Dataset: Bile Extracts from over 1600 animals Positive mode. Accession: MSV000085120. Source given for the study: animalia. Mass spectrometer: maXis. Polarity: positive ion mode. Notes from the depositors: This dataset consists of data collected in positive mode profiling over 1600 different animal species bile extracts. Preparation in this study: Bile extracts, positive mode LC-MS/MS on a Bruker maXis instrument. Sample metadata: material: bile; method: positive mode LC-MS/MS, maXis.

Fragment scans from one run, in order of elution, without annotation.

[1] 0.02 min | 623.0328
623.033=93.3 559.013=4.2 558.018=32.4 541.011=14.1 540.005=100.0 478.986=5.0 477.989=38.2 475.995=23.7 457.983=6.2 455.984=19.6 416.955=5.5 415.973=12.6 413.977=16.5 393.972=18.1 352.941=4.5 351.962=8.3 333.949=4.5 331.953=9.6 291.936=4.2 290.924=5.2 289.943=6.8 287.947=4.4

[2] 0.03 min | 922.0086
922.014=100.0 789.983=3.1

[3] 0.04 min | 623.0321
623.032=100.0 559.019=5.1 558.019=33.5 541.005=12.9 540.006=95.6 478.984=5.1 477.989=36.2 475.994=22.5 457.983=6.7 455.988=19.2 415.970=14.7 413.976=18.2 395.970=5.0 393.969=25.0 373.966=4.9 353.955=7.5 351.959=8.6 331.953=10.6 311.943=4.6 290.926=5.0 289.944=7.0 287.946=4.5

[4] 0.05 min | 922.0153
922.022=100.0 643.995=4.4 593.140=3.5

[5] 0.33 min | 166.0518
125.080=3.3 124.046=4.1 123.043=8.8 121.989=3.3 121.075=9.6 120.078=100.0 119.044=6.4 118.064=9.9 104.059=6.9 103.053=56.1 102.047=4.6 95.046=18.8

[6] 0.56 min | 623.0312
623.031=100.0 558.019=29.0 541.009=11.8 540.003=88.4 478.993=6.5 477.989=39.3 475.995=26.8 457.983=7.9 455.987=18.4 415.973=14.9 413.978=15.5 395.960=4.9 393.967=24.9 373.965=7.1 353.949=4.9 351.959=11.4 331.953=12.5 311.946=5.1 291.939=5.0 290.929=6.4 289.943=10.1 287.947=5.9

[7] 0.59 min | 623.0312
623.033=83.6 559.018=7.2 558.017=34.3 541.008=11.8 540.008=100.0 477.989=45.0 475.991=24.0 457.984=6.6 455.985=22.3 415.972=15.4 413.974=14.6 395.967=5.0 393.970=23.7 351.956=9.3 333.946=5.1 331.953=14.3 291.935=6.7 290.926=4.8 289.943=10.4 287.945=6.6 269.938=5.1 125.991=4.7

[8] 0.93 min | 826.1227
791.103=3.4 674.299=3.2 623.033=13.7 622.030=100.0 621.904=8.3 540.015=5.2 332.123=3.6 326.014=3.3 206.102=3.2 205.095=15.3 205.047=3.2 203.053=4.9 189.072=12.0 188.070=81.4 159.089=4.2 152.057=3.2 146.053=6.7

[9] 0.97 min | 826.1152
624.010=2.7 623.017=14.4 622.940=2.4 622.029=100.0 621.876=6.4 205.096=7.7 205.075=5.1 203.056=2.6 190.053=2.3 189.063=4.3 188.069=56.8 188.028=4.5 159.089=6.2

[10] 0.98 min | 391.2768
382.957=5.5 371.173=6.4 318.050=6.5 261.044=5.7 243.991=6.1 201.127=8.0 187.085=5.5 150.089=5.9 150.028=6.6 149.024=100.0 148.997=15.4 144.098=9.6 132.097=7.7 120.078=15.2

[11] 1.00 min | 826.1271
625.023=2.6 624.036=3.3 623.035=16.6 622.945=2.3 622.032=100.0 621.898=2.8 540.006=2.4 205.097=20.6 205.044=3.5 190.990=2.1 189.072=6.7 188.068=51.6 159.090=5.2 146.057=4.4

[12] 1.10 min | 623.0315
623.034=98.9 558.016=36.7 541.005=12.0 540.007=100.0 478.975=5.9 477.988=40.6 475.990=22.4 457.987=6.1 455.983=22.9 415.969=15.2 413.975=14.6 393.968=22.9 373.965=5.1 353.957=5.6 351.958=11.4 333.953=4.7 331.951=15.2 329.959=5.8 289.937=8.3 287.946=6.2 269.933=4.8 204.972=4.6

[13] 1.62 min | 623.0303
623.031=92.3 558.016=35.4 541.008=18.4 540.005=100.0 478.982=4.7 477.988=41.6 475.992=28.1 457.982=8.5 455.987=23.2 415.971=14.8 413.976=14.6 395.964=5.6 393.969=26.1 373.962=5.6 353.956=6.8 352.945=4.6 351.959=9.4 331.950=14.6 289.942=10.2 287.947=5.4 269.934=4.5 125.988=4.5

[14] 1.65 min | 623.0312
623.031=86.4 559.016=4.4 558.017=35.4 541.011=11.7 540.006=100.0 478.981=4.9 477.990=36.8 475.993=22.0 457.985=7.5 455.989=22.8 415.972=14.8 413.976=17.0 395.966=5.4 393.970=24.8 353.951=6.0 351.960=10.9 331.952=12.7 291.940=5.6 289.944=8.9 287.944=5.3 269.933=4.3 125.990=4.8

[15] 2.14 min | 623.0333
623.033=90.2 559.021=4.8 558.017=35.6 541.015=11.5 540.006=100.0 478.981=5.9 477.989=41.7 475.993=23.7 457.987=6.6 455.987=20.9 416.956=4.8 415.971=16.2 413.978=15.8 395.965=4.9 393.970=21.7 373.962=5.6 351.959=12.3 331.956=17.4 329.959=5.5 290.926=6.2 289.936=7.4 287.948=5.0

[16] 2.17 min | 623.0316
623.031=87.5 558.016=30.6 541.013=8.4 540.006=100.0 539.884=4.7 478.984=5.5 477.990=38.4 475.995=23.4 457.985=4.7 455.987=25.1 415.969=14.3 413.974=15.6 393.971=24.3 373.962=5.6 353.957=6.0 351.962=10.6 333.950=4.8 331.951=12.9 291.938=4.7 289.938=8.8 269.937=5.4 204.974=4.3

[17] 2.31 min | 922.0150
922.014=100.0 847.994=2.3 810.638=2.2 790.003=5.5 789.961=2.3 719.619=2.5 677.956=2.8 662.706=3.3 565.967=3.2 531.474=2.7 471.572=3.3 462.456=2.8 301.146=2.6

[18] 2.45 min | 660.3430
660.349=2.8 558.222=2.8 445.143=3.1 445.117=3.0 434.164=3.1 378.148=3.6 377.150=2.7 360.114=3.6 353.147=3.9 343.086=3.0 285.156=4.0 284.194=5.6 265.099=7.6 264.103=9.3 263.106=100.0 245.058=2.8 240.128=3.5 227.172=7.8 200.105=2.8 199.180=12.7 199.107=18.4 166.049=12.2

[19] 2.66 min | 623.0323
623.032=94.1 558.016=33.4 541.005=10.0 540.006=100.0 477.989=37.1 475.996=18.3 457.982=6.0 455.986=17.9 415.973=13.4 413.975=16.2 393.970=20.2 391.973=4.2 373.953=4.4 353.955=4.4 351.958=7.8 333.950=4.5 331.951=11.3 291.939=5.8 290.927=5.0 289.943=8.1 287.949=4.7 269.933=4.4

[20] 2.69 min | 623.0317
623.032=85.9 559.021=4.4 558.017=35.9 541.006=11.8 540.005=100.0 477.989=40.0 475.994=21.8 457.983=6.7 455.983=17.8 415.973=17.6 413.978=13.9 395.970=4.5 393.969=27.0 353.955=5.2 351.957=9.2 349.963=4.3 333.950=5.2 331.956=12.9 291.937=5.8 290.926=5.0 289.943=9.4 287.949=5.2

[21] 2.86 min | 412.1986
359.241=9.9 353.162=14.4 352.157=27.8 252.158=18.2 251.150=100.0 251.091=12.5 234.125=23.6 227.100=9.9 227.075=9.7 223.154=31.1 215.138=17.7 209.140=13.2 209.125=9.6 199.142=15.4 199.113=13.2 187.100=10.3 178.135=13.1 173.132=11.8 166.056=35.5 133.060=29.3 129.104=27.2 116.038=14.1

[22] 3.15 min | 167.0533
167.050=100.0 152.012=32.9 151.019=82.9 137.013=29.9 133.011=46.6

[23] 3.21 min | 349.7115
341.270=12.9 309.228=3.6 299.215=5.4 295.124=5.3 284.168=4.1 282.194=4.1 271.186=9.4 270.189=34.4 254.167=10.7 253.164=100.0 238.164=4.0 229.151=3.8 228.175=3.8 215.132=18.8 215.102=6.7 211.144=11.4 195.078=3.5 185.105=13.7 169.128=5.4 127.118=3.6 116.065=5.0 115.086=5.1

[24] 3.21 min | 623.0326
623.033=100.0 558.016=35.9 541.005=11.0 540.006=99.2 477.990=37.6 475.993=20.9 457.983=8.2 455.984=20.8 415.971=10.7 413.974=11.2 395.965=5.0 393.972=22.5 373.961=4.9 353.956=4.5 351.960=8.0 331.951=12.6 311.948=5.0 290.925=5.1 289.941=7.2 287.944=6.1 269.938=5.1 125.989=4.7

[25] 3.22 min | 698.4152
622.031=7.9 599.358=16.1 486.286=7.4 485.299=31.5 484.289=100.0 412.302=15.9 369.263=6.9 355.162=7.6 354.181=13.1 341.272=7.6 309.202=6.7 272.159=8.5 270.203=18.5 254.172=10.8 254.141=7.0 253.161=33.1 253.069=9.4 245.102=6.7 215.137=34.9 213.093=7.1 211.147=10.0 187.108=7.8

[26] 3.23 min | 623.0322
623.033=93.8 559.021=4.5 558.015=32.5 541.011=12.8 540.007=100.0 478.988=6.1 477.988=39.9 475.993=24.5 457.977=5.0 455.987=24.4 415.972=13.9 413.972=17.4 393.970=23.6 373.956=4.7 353.956=5.9 351.959=11.0 349.963=4.5 331.953=14.1 329.954=4.9 290.925=5.5 289.941=7.6 269.937=4.5

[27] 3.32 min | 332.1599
291.140=7.4 269.136=8.9 268.151=7.4 261.145=6.6 241.148=7.4 241.007=7.1 240.148=17.7 201.052=10.2 185.072=9.6 176.073=7.0 174.074=8.1 174.048=9.5 173.069=28.2 158.062=10.4 147.054=10.7 146.058=100.0 133.102=6.9 133.045=6.8 132.035=8.9 130.053=8.0 129.101=7.0 118.063=7.8

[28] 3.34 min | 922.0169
922.018=100.0 774.328=3.3 687.935=3.0 644.024=3.9 635.880=3.4 622.020=3.0 598.190=3.1 575.248=3.1 564.265=3.1 505.081=3.6 379.233=3.0 320.160=3.0 314.105=3.1 302.152=4.0 187.110=3.5 144.101=3.0

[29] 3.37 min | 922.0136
922.005=100.0 789.975=7.1 668.200=4.5 583.214=4.3 345.155=4.6 342.143=4.1 271.151=4.6 243.132=4.4 229.131=4.6 227.089=4.1 196.010=4.3

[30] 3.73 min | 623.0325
623.032=76.2 558.017=32.7 541.010=12.5 540.006=100.0 478.990=5.2 477.989=34.1 475.994=22.4 457.986=4.7 455.988=20.7 415.974=14.6 413.974=17.6 393.972=22.3 373.964=5.1 353.955=5.9 351.962=8.3 331.953=12.1 329.959=7.2 311.949=4.9 290.929=5.8 289.940=6.1 287.944=4.3 204.973=4.4

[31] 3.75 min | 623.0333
623.031=95.0 558.017=36.9 541.008=11.9 540.006=100.0 478.990=6.4 477.987=39.9 475.992=19.0 457.987=6.9 455.989=17.1 415.973=15.4 413.972=16.9 395.960=5.1 393.970=22.6 373.965=6.0 353.956=7.3 352.941=4.8 351.960=7.3 331.954=10.5 291.938=5.2 289.943=8.0 287.946=5.4 269.934=5.3

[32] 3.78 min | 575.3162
575.311=100.0 573.237=4.6 572.275=4.3 554.222=4.0 535.147=3.8 465.315=4.0 451.311=9.4 450.303=25.6 449.326=4.1 402.181=4.8 353.258=3.6 253.189=3.6 201.132=3.7 181.122=3.6 177.059=3.6 175.109=3.9 169.086=4.3 159.094=3.6 157.060=3.8 156.075=4.2 147.116=5.1 131.084=4.5

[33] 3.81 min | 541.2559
541.256=45.8 483.189=12.1 482.180=53.1 413.159=5.5 412.179=26.0 398.162=11.1 382.151=6.0 381.146=22.6 380.147=100.0 357.168=29.5 356.179=40.6 352.153=5.9 307.191=6.8 274.139=5.1 273.152=11.9 272.161=38.5 263.088=8.3 255.134=6.1 229.148=6.4 187.149=5.9 148.000=62.3 144.100=14.4

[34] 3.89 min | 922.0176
922.007=100.0 677.933=5.8 643.316=3.6 577.254=4.6 576.278=3.9 574.239=4.0 538.322=3.5 531.163=5.8 518.257=3.6 512.278=3.8 365.138=3.6 343.197=3.5 335.198=3.7 251.187=3.9 236.125=4.2

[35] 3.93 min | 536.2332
536.235=100.0 520.224=6.6 520.172=5.8 519.219=11.5 518.227=26.6 518.158=8.0 502.246=6.4 500.215=8.4 500.177=5.2 485.246=4.1 484.252=13.3 463.278=6.0 462.263=5.1 411.218=4.1 409.251=3.6 393.212=3.7 359.230=8.3 337.246=5.6 318.229=3.4 267.204=3.2 148.001=62.9 126.023=5.1

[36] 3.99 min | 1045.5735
537.264=11.6 536.265=62.3 533.294=37.3 532.292=100.0 530.277=14.2 515.290=25.6 514.280=92.2 498.276=10.1 497.271=26.3 496.271=94.1 479.264=29.9 478.262=90.1 461.248=18.8 460.252=67.7 335.236=22.7 273.223=10.9 271.203=26.6 256.210=15.1 255.209=79.8 253.193=27.8 224.058=13.2 196.024=11.6

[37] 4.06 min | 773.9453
517.302=3.2 516.297=10.1 500.288=2.3 499.289=8.2 498.286=27.8 482.276=3.8 481.279=13.0 480.275=41.9 464.266=8.9 463.269=29.1 462.265=100.0 338.254=4.0 337.250=15.2 319.241=2.7

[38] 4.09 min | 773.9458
517.302=3.3 516.297=10.2 500.287=2.7 499.290=8.7 498.286=28.0 482.279=4.0 481.278=12.6 480.276=42.5 464.267=8.7 463.269=30.4 462.265=100.0 338.254=4.1 337.250=15.5 319.241=2.7

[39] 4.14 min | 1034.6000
1032.597=4.6 1031.594=7.4 517.299=3.9 516.297=12.3 500.287=3.3 499.290=10.1 498.287=32.3 482.276=4.7 481.280=15.7 480.276=49.2 464.266=9.3 463.268=31.4 462.266=100.0 338.253=3.5 337.250=12.6

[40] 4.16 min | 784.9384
541.276=2.4 540.282=10.5 539.288=30.9 538.282=100.0 521.271=7.4 520.268=24.7 516.295=7.2 502.264=11.6 499.291=5.6 498.286=17.7 484.250=4.8 482.279=3.0 481.278=10.8 480.277=36.9 464.267=8.3 463.270=31.5 462.266=96.5 413.265=10.5 395.255=3.0 338.253=3.6 337.252=15.1 319.240=3.8

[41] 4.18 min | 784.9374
540.282=9.6 539.282=31.1 538.279=100.0 521.275=5.9 520.271=26.7 516.298=6.9 502.259=10.1 499.291=6.6 498.289=20.4 484.246=3.8 482.276=4.0 481.281=11.3 480.275=39.2 464.269=8.9 463.269=24.9 462.266=91.9 462.168=4.4 413.263=7.7 395.254=5.5 338.255=4.4 337.251=16.3 148.003=3.2

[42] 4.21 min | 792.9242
560.267=7.1 554.244=7.6 539.288=7.4 538.279=31.4 520.265=8.1 518.230=4.8 501.216=3.9 500.218=14.4 499.283=4.6 498.287=14.2 498.240=4.4 482.281=4.7 481.284=13.7 480.279=35.5 480.186=4.8 464.262=16.0 463.271=41.7 462.265=100.0 338.254=5.5 337.251=27.8 319.237=4.6 227.137=4.1

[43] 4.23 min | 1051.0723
1033.619=6.1 1033.518=6.2 1032.593=14.7 1031.595=17.5 540.270=7.3 539.279=18.3 538.280=100.0 533.326=6.0 520.270=6.4 517.299=12.3 516.300=36.6 500.286=6.3 499.285=18.1 498.287=54.0 482.271=5.9 481.278=15.1 480.276=51.5 464.270=4.4 463.272=21.5 462.266=66.1 462.188=5.3 337.250=4.5

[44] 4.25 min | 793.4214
560.259=12.9 554.244=6.6 539.287=11.4 538.278=40.7 521.271=4.1 520.267=9.9 518.228=5.7 516.299=7.7 501.222=4.6 500.217=12.2 499.285=6.2 498.294=21.6 482.275=4.9 481.276=10.6 480.276=37.8 464.268=11.8 463.269=34.0 462.267=100.0 413.265=4.4 338.253=9.0 337.251=22.9 319.240=5.3

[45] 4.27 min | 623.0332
623.032=99.2 559.022=4.5 558.019=36.2 541.009=12.7 540.006=100.0 478.991=5.1 477.989=40.6 475.994=23.8 457.983=7.0 455.986=19.1 415.973=13.6 413.977=13.9 395.963=4.6 393.970=21.7 353.954=6.3 351.958=9.0 333.949=5.0 331.953=13.2 329.957=4.2 311.950=4.3 289.942=7.3 287.947=4.9

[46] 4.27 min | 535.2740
520.267=26.8 518.224=9.8 502.256=27.4 501.213=5.1 500.211=13.3 484.248=34.0 481.280=4.7 480.276=10.0 464.268=11.8 463.271=33.2 462.266=100.0 413.264=24.5 395.254=22.9 359.231=4.1 338.253=9.5 337.249=38.5 319.238=11.4 227.141=8.8 213.163=3.9 208.062=7.0 148.001=33.5 126.021=7.6

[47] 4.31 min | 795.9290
561.268=6.5 560.260=18.8 554.245=7.5 540.283=13.2 539.284=25.0 538.278=89.4 521.277=6.6 520.266=21.9 516.297=7.7 502.253=9.5 500.203=9.4 499.288=8.5 498.285=15.7 481.278=10.9 480.277=39.9 464.272=11.0 463.265=38.1 462.265=100.0 413.266=8.4 395.259=6.7 338.255=6.1 337.250=26.3

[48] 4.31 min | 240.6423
237.163=17.8 213.161=18.4 201.159=15.2 199.150=23.4 197.130=15.9 195.117=11.7 194.111=9.9 185.137=9.6 184.117=13.4 173.131=10.4 171.108=12.1 169.101=22.3 159.117=16.3 157.094=13.8 147.119=9.6 145.100=35.3 131.080=10.1 130.075=9.6 126.020=100.0 121.101=9.6 108.010=21.9 105.067=9.9

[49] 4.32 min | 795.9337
560.265=23.9 554.245=6.7 540.280=11.7 539.287=24.5 538.280=82.1 538.171=5.2 521.271=9.6 520.272=25.2 518.225=7.8 502.257=11.4 500.208=12.8 499.284=6.4 498.283=14.3 484.240=6.3 481.282=9.4 481.244=6.9 480.277=29.5 464.266=8.4 463.271=31.2 462.264=100.0 413.266=8.3 337.251=18.9

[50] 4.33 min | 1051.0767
1033.598=4.4 1033.542=3.2 1032.604=7.7 1031.597=9.8 1031.504=2.7 560.257=3.5 540.276=5.5 539.281=23.1 538.279=100.0 538.121=3.5 521.277=3.4 520.264=5.9 517.311=2.9 516.301=18.6 499.291=8.7 498.285=21.9 482.280=3.9 482.248=2.8 481.273=6.6 480.274=19.2 463.272=7.5 462.266=22.5

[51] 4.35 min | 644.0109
582.243=5.3 573.285=5.8 573.167=5.5 572.253=15.4 572.181=8.1 556.245=15.3 555.237=20.3 554.244=100.0 554.058=5.9 506.204=5.1 484.223=5.2 462.255=7.2 271.201=9.2 213.172=5.1 213.121=5.4 157.099=5.2 120.078=5.7

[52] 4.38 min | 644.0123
644.003=7.2 603.324=9.7 572.250=16.9 557.263=4.5 556.229=5.8 555.244=30.6 554.246=100.0 554.142=8.6 462.267=5.1 337.256=5.8 284.203=4.8

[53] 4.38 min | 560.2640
560.263=100.0 558.245=6.4 557.229=1.7 554.248=5.2 540.213=1.8 536.168=1.2 534.189=1.3 524.248=2.5 516.199=1.9 506.220=1.9 504.232=1.5 504.205=1.4 503.220=1.6 493.223=1.2 337.250=4.9 321.250=1.1 299.194=1.2 255.211=1.3 254.186=1.4 242.009=1.9 201.153=1.2 195.103=1.2

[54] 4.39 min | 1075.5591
1075.571=48.0 1072.566=13.4 1072.497=13.4 1071.551=12.7 1055.568=18.3 1053.567=16.0 723.479=15.4 562.266=13.0 561.269=56.2 560.264=100.0 540.289=13.7 539.280=24.7 538.285=85.0 520.266=16.0 516.272=15.0 500.300=12.9 498.287=28.7 480.282=20.9 463.272=14.2 462.264=22.4 373.239=11.7 271.206=25.8

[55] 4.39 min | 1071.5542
1071.546=11.5 1053.579=10.3 1051.519=11.2 1015.530=11.4 723.494=9.8 561.267=14.5 560.263=100.0 554.246=12.9 539.274=20.1 538.277=83.8 538.226=16.5 520.269=18.0 518.219=9.8 500.219=26.6 498.278=13.1 480.280=16.6 462.253=15.9 462.215=9.6 373.232=41.2 272.215=13.3 271.203=38.2 253.192=40.3

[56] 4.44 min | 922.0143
922.011=100.0 562.263=5.0 561.256=9.5 560.265=13.4 555.248=7.7 554.254=8.8 554.216=6.9 538.291=7.6 538.258=4.9 480.265=5.1 478.293=4.6 462.275=11.4 462.191=6.4

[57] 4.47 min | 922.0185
922.010=100.0 901.331=6.4 790.015=5.6 789.979=4.7 594.281=5.6 572.192=4.9 561.255=7.6 560.266=11.6 560.154=5.5 554.245=12.7 474.216=4.9 462.268=6.6 389.255=4.7 301.134=5.9

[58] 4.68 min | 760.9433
524.284=7.6 523.288=16.0 522.287=60.4 506.278=2.6 505.280=9.1 504.275=28.0 500.299=4.5 488.271=3.0 487.264=5.3 486.265=27.3 483.294=5.9 482.287=12.6 480.268=3.1 466.289=8.0 465.282=29.0 464.282=100.0 462.259=6.5 339.272=2.6 337.255=2.1 208.058=2.1 201.156=2.3 148.001=2.8

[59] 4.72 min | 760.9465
524.278=4.3 523.296=16.8 522.287=46.1 506.272=2.6 505.284=7.1 504.273=24.9 500.311=5.2 498.292=4.9 487.264=10.8 486.260=27.4 483.300=3.9 482.289=14.3 480.266=3.0 466.292=9.9 465.286=28.1 464.281=100.0 463.274=5.3 462.263=8.7 426.294=2.9 339.262=7.2 208.064=3.8 148.003=3.0

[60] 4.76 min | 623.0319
623.032=100.0 570.281=9.1 558.016=26.6 541.003=7.5 540.007=95.4 478.986=4.6 477.986=39.0 475.986=19.5 457.985=6.1 456.993=4.4 455.987=21.6 415.972=12.8 413.975=14.3 393.969=20.8 373.961=4.7 353.956=5.4 351.957=8.6 331.953=13.7 329.957=4.7 289.943=7.3 245.937=4.9 234.039=22.7
